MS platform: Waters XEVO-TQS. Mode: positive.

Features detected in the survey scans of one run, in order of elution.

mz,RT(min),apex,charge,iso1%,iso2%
163.783,12.42,2.0e6,-,-,-
341.184,12.42,1.8e6,-,-,-
318.688,12.42,1.8e6,-,-,-
253.086,12.42,1.7e6,-,-,-
170.968,12.42,1.7e6,-,-,-
371.116,12.45,2.4e6,-,-,-
113.550,12.45,1.9e6,-,-,-
325.052,12.48,2.1e6,-,-,-
172.544,12.48,2.0e6,-,-,-
283.209,12.48,1.8e6,-,-,-
319.003,12.48,1.6e6,-,-,-
170.716,12.52,1.7e6,-,-,-
324.926,12.55,2.7e6,-,-,-
228.004,12.58,3.3e6,-,-,-
252.645,12.58,1.8e6,-,-,-
199.077,12.58,1.7e6,-,-,-
137.816,12.58,1.7e6,-,-,-
163.972,12.62,2.1e6,-,-,-
199.266,12.62,2.1e6,-,-,-
248.675,12.62,1.9e6,-,-,-
353.031,12.65,5.0e6,-,-,-
276.718,12.65,1.8e6,-,-,-
244.893,12.68,1.9e6,-,-,-
138.068,12.68,1.9e6,-,-,-
268.211,12.72,2.2e6,-,-,-
244.767,12.72,1.9e6,-,-,-
352.905,12.75,4.2e6,-,-,-
251.511,12.75,3.5e6,-,-,-
170.779,12.75,2.1e6,-,-,-
227.626,12.75,1.7e6,-,-,-
252.141,12.78,7.0e6,-,-,-
251.889,12.78,6.6e6,-,-,-
252.015,12.78,6.2e6,2,51,-
251.574,12.78,5.4e6,-,-,-
353.220,12.78,4.3e6,-,-,-
252.393,12.78,4.3e6,-,-,-
352.716,12.78,4.2e6,-,-,-
353.283,12.78,4.0e6,-,-,-
352.779,12.78,4.0e6,-,-,-
352.527,12.78,3.2e6,-,-,-
353.409,12.78,3.1e6,-,-,-
132.144,12.78,2.8e6,-,-,-
155.149,12.78,2.7e6,-,-,-
325.115,12.78,2.6e6,-,-,-
141.409,12.78,2.4e6,-,-,-
166.808,12.78,2.1e6,-,-,-
251.763,12.82,8.1e6,-,-,-
252.204,12.82,7.7e6,-,-,-
316.923,12.82,7.0e6,2,44,-
252.267,12.82,6.8e6,-,-,-
278.798,12.82,6.7e6,-,-,-
251.952,12.82,6.6e6,-,-,-
364.814,12.82,6.5e6,-,-,-
316.860,12.82,6.4e6,-,-,-
316.986,12.82,6.3e6,-,-,-
252.330,12.82,6.3e6,-,-,-
365.129,12.82,6.2e6,-,-,-
251.637,12.82,5.8e6,-,-,-
316.797,12.82,5.7e6,-,-,-
251.826,12.82,5.6e6,-,-,-
317.238,12.82,5.6e6,-,-,-
316.671,12.82,5.5e6,-,-,-
251.700,12.82,5.5e6,-,-,-
364.751,12.82,5.4e6,-,-,-
316.545,12.82,5.1e6,-,-,-
317.364,12.82,4.6e6,-,-,-
498.649,12.82,4.2e6,-,-,-
498.523,12.82,3.5e6,-,-,-
364.373,12.82,3.5e6,-,-,-
131.703,12.82,2.6e6,-,-,-
317.805,12.82,2.2e6,-,-,-
324.800,12.82,1.9e6,-,-,-
252.078,12.85,6.4e6,-,-,-
498.775,12.85,6.2e6,2,66,-
317.112,12.85,6.1e6,-,-,-
317.175,12.85,5.8e6,-,-,-
498.901,12.85,5.6e6,-,-,-
498.964,12.85,5.5e6,-,-,-
317.049,12.85,5.4e6,-,-,-
499.027,12.85,5.4e6,-,-,-
498.712,12.85,5.2e6,2,83,-
316.608,12.85,5.2e6,-,-,-
498.838,12.85,5.1e6,2,79,-
316.734,12.85,5.0e6,-,-,-
499.090,12.85,5.0e6,-,-,-
279.365,12.85,4.9e6,-,-,-
365.192,12.85,4.9e6,-,-,-
364.562,12.85,4.9e6,-,-,-
499.153,12.85,4.7e6,-,-,-
498.586,12.85,4.7e6,-,-,-
352.842,12.85,4.4e6,2,64,-
316.482,12.85,4.2e6,-,-,-
351.392,12.85,3.9e6,-,-,-
498.460,12.85,3.8e6,-,-,-
318.120,12.88,3.7e6,-,-,-
148.909,12.88,3.3e6,-,-,-
348.494,12.92,5.5e6,-,-,-
149.098,12.92,3.5e6,-,-,-
148.657,12.92,3.3e6,-,-,-
149.035,12.92,3.3e6,-,-,-
